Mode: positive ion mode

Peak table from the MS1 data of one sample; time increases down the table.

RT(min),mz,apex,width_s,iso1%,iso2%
15.64,675.660,1.7e1,5,-,-
15.65,534.499,3.4e1,9,-,-
15.65,638.658,3.2e1,7,-,-
15.65,663.652,2.8e1,8,-,-
15.65,482.464,2.4e1,4,-,-
15.65,584.516,2.0e1,3,-,-
15.65,549.528,1.9e1,4,-,-
15.65,468.466,1.3e1,7,-,-
15.66,620.614,5.1e1,2,-,-
15.66,591.561,2.9e1,12,-,-
15.66,631.588,2.0e1,3,-,-
15.66,715.193,1.8e1,6,-,-
15.66,515.351,1.8e1,6,-,-
15.66,514.538,1.4e1,4,-,-
15.66,170.097,1.4e1,13,-,-
15.66,928.230,1.2e1,4,-,-
15.66,265.967,1.2e1,6,-,-
15.67,600.547,2.9e1,5,-,-
15.67,532.494,2.5e1,8,-,-
15.67,698.661,1.7e1,4,-,-
15.67,629.585,1.5e1,3,-,-
15.67,568.435,1.5e1,5,-,-
15.67,499.516,1.5e1,5,-,-
15.68,427.298,2.9e1,11,-,-
15.68,494.456,2.8e1,3,-,-
15.68,614.566,2.8e1,6,-,-
15.68,535.508,2.5e1,4,-,-
15.68,241.884,1.6e1,4,-,-
15.68,124.089,1.3e1,5,-,-
15.68,601.565,1.3e1,5,-,-
15.69,577.553,3.1e1,6,-,-
15.69,569.575,2.5e1,5,-,-
15.69,498.497,2.4e1,4,-,-
15.69,513.520,1.8e1,6,-,-
15.69,643.590,1.4e1,7,-,-
15.69,574.410,1.1e1,3,-,-
15.69,105.957,1.1e1,7,-,-
15.69,644.607,3.7e1,16,55,-
15.69,455.288,1.2e1,4,-,-
15.70,602.563,4.2e1,11,-,-
15.70,560.517,3.1e1,4,-,-
15.70,182.190,1.4e1,14,-,-
15.70,703.693,1.2e1,7,-,-
15.71,536.524,5.0e1,6,-,-
15.71,568.582,4.9e1,9,-,-
15.71,609.615,2.9e1,6,-,-
15.71,551.538,2.8e1,8,-,-
15.71,678.692,2.6e1,4,-,-
15.71,413.275,2.4e1,4,-,-
15.71,185.116,1.5e1,7,-,-
15.71,715.212,1.2e1,6,-,-
15.71,113.517,1.1e1,5,-,-
15.72,661.648,2.7e1,8,-,-
15.72,572.523,2.4e1,3,-,-
15.72,558.507,2.3e1,6,-,-
15.72,756.719,1.0e1,5,-,-
15.73,606.595,5.2e1,7,-,-
15.73,617.425,2.8e1,8,-,-
15.73,383.283,2.8e1,9,-,-
15.73,659.631,2.5e1,12,-,-
15.73,284.908,2.1e1,6,-,-
15.73,626.654,2.1e1,7,-,-
15.73,673.662,1.8e1,5,-,-
15.73,587.530,1.6e1,8,-,-
15.73,530.470,1.0e1,8,-,-
15.74,619.603,2.9e1,6,-,-
15.74,567.560,2.8e1,4,-,-
15.74,229.141,2.4e1,10,-,-
15.75,508.484,3.2e1,29,-,-
15.75,496.487,2.7e1,21,-,-
15.75,113.964,2.0e1,5,-,-
15.75,686.652,1.9e1,6,-,-
15.75,653.688,1.8e1,5,-,-
15.75,301.143,1.1e1,5,-,-
15.75,630.600,4.5e1,17,-,-
15.75,662.662,4.4e1,11,-,-
15.75,510.500,4.4e1,13,-,-
15.75,574.540,4.2e1,7,-,-
15.75,565.551,3.9e1,4,-,-
15.75,605.574,3.1e1,6,-,-
15.75,623.633,3.1e1,11,-,-
15.75,666.686,2.9e1,8,-,-
15.75,537.516,2.5e1,5,-,-
15.75,603.564,2.1e1,5,-,-
15.75,615.570,1.7e1,10,-,-
15.75,217.102,9.6e0,5,-,-
15.76,605.585,2.8e1,11,-,-
15.76,504.448,1.9e1,4,-,-
15.76,509.494,1.8e1,6,-,-
15.77,602.570,4.6e1,4,-,-
15.77,573.389,3.1e1,2,-,-
15.77,714.686,1.6e1,6,-,-
15.77,640.676,1.5e1,9,-,-
15.77,585.515,1.2e1,5,-,-
15.77,136.025,1.2e1,5,-,-
15.77,1168.655,1.0e1,8,-,-
15.78,182.966,5.0e1,8,-,-
15.78,632.604,4.5e1,17,53,-
15.78,628.584,3.2e1,16,-,-
15.78,635.636,2.5e1,3,-,-
15.78,692.715,2.1e1,6,-,-
15.78,471.328,1.9e1,8,-,-
15.79,634.622,5.2e1,4,-,-
15.79,596.612,5.0e1,12,-,-
15.79,644.617,3.6e1,11,-,-
15.79,637.642,3.4e1,18,-,-
15.79,572.515,3.2e1,3,-,-
15.79,338.339,2.9e1,10,-,-
15.79,692.700,2.4e1,4,-,-
15.79,740.696,1.2e1,4,-,-
15.80,553.557,3.3e1,7,-,-
15.80,652.677,2.7e1,5,-,-
15.80,626.553,1.7e1,3,-,-
15.80,714.697,1.6e1,3,-,-
15.80,265.964,1.6e1,9,-,-
15.80,701.681,1.4e1,4,-,-
15.80,102.130,1.3e1,7,-,-
15.80,456.459,1.1e1,4,-,-
15.80,286.912,1.1e1,7,-,-
15.80,162.907,1.1e1,6,-,-
15.80,526.538,4.2e1,3,-,-
15.80,142.993,2.9e1,6,-,-
15.80,487.356,1.9e1,5,-,-
15.80,115.965,1.8e1,7,-,-
15.80,215.128,1.7e1,7,-,-
15.80,689.669,1.6e1,3,-,-
15.80,515.349,1.6e1,3,-,-
15.80,102.090,1.6e1,8,-,-
15.81,144.983,4.7e1,4,-,-
15.81,638.651,4.3e1,4,-,-
15.81,567.568,3.3e1,13,-,-
15.81,520.485,2.8e1,3,-,-
15.81,704.697,2.3e1,5,-,-
15.81,645.617,2.0e1,8,-,-
15.81,627.562,1.8e1,7,-,-
15.81,284.913,1.6e1,6,-,-
15.81,669.620,1.2e1,3,-,-
15.81,117.962,1.1e1,6,-,-
15.81,746.767,1.1e1,4,-,-
15.82,582.606,4.3e1,5,56,-
15.82,621.612,2.7e1,6,-,-
15.82,245.887,1.5e1,5,-,-
15.82,470.469,1.4e1,5,-,-
15.83,548.516,4.7e1,31,-,-
15.83,534.506,4.4e1,19,-,-
15.83,223.989,3.1e1,5,-,-
15.83,584.613,1.9e1,4,-,-
15.83,559.378,1.8e1,4,-,-
15.83,681.709,1.5e1,6,-,-
15.83,703.691,1.3e1,4,-,-
15.83,217.107,1.1e1,4,-,-
15.84,660.643,4.4e1,20,-,-
15.84,628.600,3.6e1,6,-,-
15.84,619.601,3.0e1,4,-,-
15.84,615.556,2.2e1,4,-,-
15.84,712.663,2.0e1,4,-,-
15.84,621.442,1.8e1,4,-,-
15.84,707.718,1.3e1,3,-,-
15.84,767.457,1.1e1,4,-,-
15.84,167.989,1.0e1,4,-,-
15.85,529.376,4.9e1,10,-,-
15.85,662.662,4.3e1,3,-,-
15.85,522.501,4.1e1,13,-,-
15.85,555.574,2.9e1,5,-,-
15.85,612.636,2.9e1,5,-,-
15.85,586.537,2.6e1,12,-,-
15.85,525.521,2.5e1,13,-,-
15.85,631.599,2.5e1,12,-,-
15.85,927.251,2.0e1,11,-,-
15.85,627.580,1.9e1,5,-,-
15.85,124.087,1.2e1,6,-,-
15.85,472.490,1.1e1,3,-,-
15.86,182.965,4.1e1,6,-,-
15.86,577.548,3.3e1,5,-,-
15.86,494.459,3.2e1,4,-,-
15.86,686.667,2.6e1,9,-,-
15.86,535.503,2.3e1,12,-,-
15.86,397.211,2.2e1,6,-,-
15.86,102.126,1.8e1,7,-,-
15.86,561.505,1.6e1,7,-,-
15.86,641.576,1.4e1,4,-,-
15.86,157.087,1.2e1,9,-,-
15.86,102.094,9.1e0,7,-,-
15.86,243.884,3.9e1,8,-,-
15.86,593.575,3.5e1,5,-,-
15.86,595.597,3.0e1,9,-,-
15.86,603.564,2.6e1,6,-,-
15.86,406.334,2.3e1,5,-,-
15.86,484.483,2.1e1,11,-,-
15.86,480.388,1.7e1,11,-,-
15.86,667.681,1.6e1,3,-,-
15.86,531.454,1.0e1,5,-,-
15.87,651.658,2.6e1,3,-,-
15.87,670.619,2.3e1,6,-,-
15.87,140.965,1.8e1,9,-,-
15.87,464.401,1.5e1,5,-,-
15.87,928.248,1.2e1,6,-,-
15.88,646.623,4.4e1,7,-,-
15.88,672.640,3.6e1,9,-,-
15.88,626.654,2.3e1,4,-,-
15.89,588.554,4.2e1,7,-,-
15.89,609.608,3.4e1,12,-,-
15.89,718.715,2.0e1,5,-,-
15.89,245.883,1.9e1,4,-,-
15.89,518.474,1.8e1,5,-,-
15.89,257.137,1.2e1,7,-,-
15.90,112.518,3.3e1,12,-,-
15.90,539.535,2.7e1,23,-,-
15.90,546.499,2.5e1,7,-,-
15.90,600.535,2.2e1,6,-,-
15.90,612.536,1.9e1,4,-,-
15.90,691.703,1.6e1,4,-,-
15.90,533.493,1.2e1,5,-,-
15.91,549.519,3.3e1,5,-,-
15.91,273.166,3.2e1,7,-,-
15.91,141.960,3.2e1,16,-,-
15.91,383.276,2.8e1,6,-,-
15.91,520.485,2.7e1,7,-,-
15.91,506.471,2.5e1,8,-,-
15.91,583.591,2.4e1,7,-,-
15.91,486.347,2.1e1,6,-,-
15.91,714.668,1.9e1,6,-,-
15.91,301.149,1.7e1,8,-,-
15.91,182.189,1.4e1,6,-,-
15.91,505.456,9.1e0,7,-,-
15.91,650.662,4.4e1,3,-,-
15.91,605.574,3.7e1,3,-,-
15.91,512.520,3.7e1,12,-,-
15.91,708.719,2.3e1,5,-,-
15.91,629.582,2.1e1,4,-,-
15.91,113.966,1.4e1,8,-,-
15.91,504.450,1.1e1,4,-,-
15.92,524.513,5.1e1,17,-,-
15.92,614.562,3.9e1,14,-,-
15.92,688.688,3.2e1,5,-,-
15.92,229.143,2.6e1,8,-,-
15.92,584.612,2.5e1,5,-,-
15.92,597.607,2.2e1,12,-,-
15.92,112.085,1.2e1,4,-,-
15.92,683.623,9.2e0,3,-,-
15.93,590.573,5.2e1,5,-,-
15.93,610.635,5.1e1,4,-,-
15.93,617.577,2.5e1,5,-,-
15.93,656.619,2.2e1,4,-,-
15.93,715.200,1.5e1,8,-,-
15.93,681.715,1.3e1,4,-,-
15.94,630.592,4.4e1,21,53,-
15.94,570.589,2.7e1,10,-,-
15.94,633.618,2.4e1,4,-,-
15.94,556.585,2.1e1,4,-,-
15.94,537.520,2.0e1,9,-,-
15.94,158.967,2.0e1,5,-,-
15.94,671.621,1.9e1,6,-,-
15.94,165.991,1.8e1,4,-,-
15.94,558.493,1.4e1,3,-,-
15.94,509.494,1.2e1,5,-,-
15.95,652.675,3.9e1,7,-,-
15.95,522.511,3.4e1,6,-,-
15.95,700.677,2.4e1,9,-,-
15.95,587.535,1.9e1,9,-,-
15.95,101.010,1.4e1,5,-,-
15.96,656.609,2.9e1,4,-,-
15.96,223.989,2.6e1,14,-,-
15.96,640.668,2.5e1,5,-,-
15.96,528.547,2.4e1,4,-,-
15.96,455.291,1.6e1,5,-,-
15.96,533.485,1.6e1,4,-,-
15.97,637.654,2.8e1,5,-,-
15.97,677.682,2.8e1,16,-,-
15.97,603.558,2.2e1,5,-,-
15.97,110.018,2.0e1,15,-,-
15.97,124.091,9.1e0,5,-,-
15.97,186.984,3.3e1,8,-,-
15.97,647.640,2.8e1,6,-,-
15.97,654.627,2.8e1,7,-,-
15.97,575.533,2.6e1,6,-,-
15.97,684.634,2.4e1,11,-,-
15.97,443.334,2.1e1,14,-,-
15.97,427.305,2.1e1,4,-,-
15.97,691.687,1.9e1,5,-,-
15.97,701.686,1.9e1,3,-,-
15.97,157.086,1.1e1,7,-,-
15.97,603.404,1.1e1,7,-,-
15.98,649.644,2.5e1,3,-,-
15.99,569.586,3.7e1,12,-,-
15.99,182.963,3.4e1,4,-,-
15.99,635.635,3.3e1,10,-,-
15.99,600.544,3.1e1,7,-,-
15.99,605.584,3.0e1,9,-,-
15.99,639.660,2.3e1,4,-,-
15.99,338.345,2.3e1,5,-,-
15.99,559.495,1.5e1,7,-,-
15.99,406.336,1.4e1,2,-,-
16.00,285.305,4.5e1,4,-,-
16.00,583.603,2.9e1,4,-,-
16.00,702.696,2.5e1,7,-,-
16.00,706.718,2.0e1,9,-,-
16.00,665.690,1.9e1,3,-,-
16.00,708.746,1.7e1,5,-,-
16.00,734.758,1.6e1,2,-,-
16.00,487.369,1.4e1,9,-,-
16.00,182.196,1.4e1,4,-,-
16.00,519.461,1.2e1,4,-,-
16.00,813.201,9.1e0,4,-,-
16.01,602.562,4.6e1,19,-,-
16.01,588.547,4.5e1,16,55,-
16.01,273.169,2.8e1,7,-,-
16.01,569.572,2.6e1,3,-,-
16.01,129.990,1.9e1,10,-,-
16.01,185.114,1.0e1,6,-,-
16.02,650.658,5.2e1,3,54,-
16.02,621.609,3.9e1,6,-,-
16.02,607.593,3.7e1,7,-,-
16.02,413.268,3.3e1,5,-,-
16.02,563.536,2.7e1,16,-,-
16.02,537.510,2.6e1,5,-,-
16.02,631.606,2.2e1,8,-,-
16.02,243.889,2.2e1,6,-,-
16.02,703.707,1.6e1,6,-,-
16.02,165.997,1.5e1,5,-,-
16.02,245.883,1.4e1,5,-,-
16.02,182.190,1.4e1,4,-,-
16.02,453.794,1.2e1,6,-,-
16.03,660.644,4.8e1,14,-,-
16.03,508.488,3.0e1,9,-,-
16.03,612.653,2.3e1,4,-,-
16.03,603.568,2.1e1,3,-,-
16.03,687.655,1.7e1,11,-,-
16.03,927.254,1.4e1,7,-,-
16.04,577.548,3.3e1,8,-,-
16.04,547.500,1.6e1,6,-,-
16.04,170.097,1.6e1,3,-,-
16.04,726.690,1.5e1,4,-,-
16.05,553.556,4.5e1,20,-,-
16.05,663.650,2.7e1,5,-,-
16.05,575.524,2.5e1,5,-,-
16.05,680.708,2.4e1,3,-,-
16.05,528.548,2.2e1,15,-,-
16.05,506.464,2.1e1,7,-,-
16.06,607.601,3.9e1,27,-,-
16.06,542.564,3.1e1,11,-,-
16.06,532.487,2.7e1,21,-,-
16.06,556.583,2.5e1,5,-,-
16.06,398.286,1.5e1,4,-,-
16.06,715.197,1.1e1,8,-,-
16.06,149.026,1.0e1,5,-,-
16.07,143.961,4.7e1,8,-,-
16.07,662.664,4.5e1,6,-,-
16.07,579.574,3.9e1,5,-,-
16.07,605.577,3.2e1,5,-,-
16.07,141.988,2.6e1,6,-,-
16.07,718.714,2.3e1,5,-,-
16.08,630.599,4.5e1,16,-,-
16.08,588.545,3.8e1,6,-,-
16.08,586.538,2.8e1,6,-,-
16.08,450.382,1.4e1,6,-,-
16.08,674.650,4.4e1,6,-,-
16.08,293.284,3.7e1,4,-,-
16.08,690.687,3.4e1,8,-,-
16.08,534.501,3.4e1,13,-,-
16.08,643.586,1.4e1,4,-,-
16.09,574.533,4.6e1,39,-,-
16.09,678.676,3.8e1,8,-,-
16.09,522.503,3.2e1,5,-,-
16.09,222.150,2.4e1,3,-,-
16.09,482.468,2.2e1,7,-,-
16.09,694.712,2.1e1,4,-,-
16.09,518.471,1.6e1,3,-,-
16.10,652.657,3.9e1,6,-,-
16.10,658.636,3.2e1,7,-,-
16.10,625.648,1.8e1,5,-,-
16.10,173.075,1.1e1,5,-,-
16.10,140.963,1.0e1,10,-,-
16.10,729.696,1.0e1,2,-,-
16.11,638.655,4.6e1,10,-,-
16.11,621.615,3.7e1,9,-,-
16.11,567.575,3.0e1,7,-,-
16.11,635.637,2.9e1,7,-,-
16.11,697.640,1.7e1,7,-,-
16.11,457.299,1.5e1,6,-,-
16.12,688.671,3.7e1,9,-,-
16.12,730.715,2.3e1,2,-,-
16.12,706.714,2.0e1,7,-,-
16.12,527.542,1.8e1,5,-,-
16.12,136.022,1.4e1,7,-,-
16.12,470.471,1.4e1,9,-,-
16.13,577.558,3.6e1,7,-,-
16.13,649.635,2.9e1,6,-,-
16.13,539.535,2.7e1,4,-,-
16.13,383.284,2.3e1,7,-,-
16.13,413.271,3.6e1,3,-,-
16.13,146.984,3.2e1,17,-,-
16.13,700.691,2.3e1,4,-,-
16.13,583.608,1.9e1,6,-,-
16.13,186.988,1.9e1,5,-,-
16.13,675.656,1.9e1,8,-,-
16.13,515.356,1.8e1,5,-,-
16.13,927.229,1.5e1,6,-,-
16.14,596.602,4.5e1,4,-,-
16.14,441.306,4.1e1,9,-,-
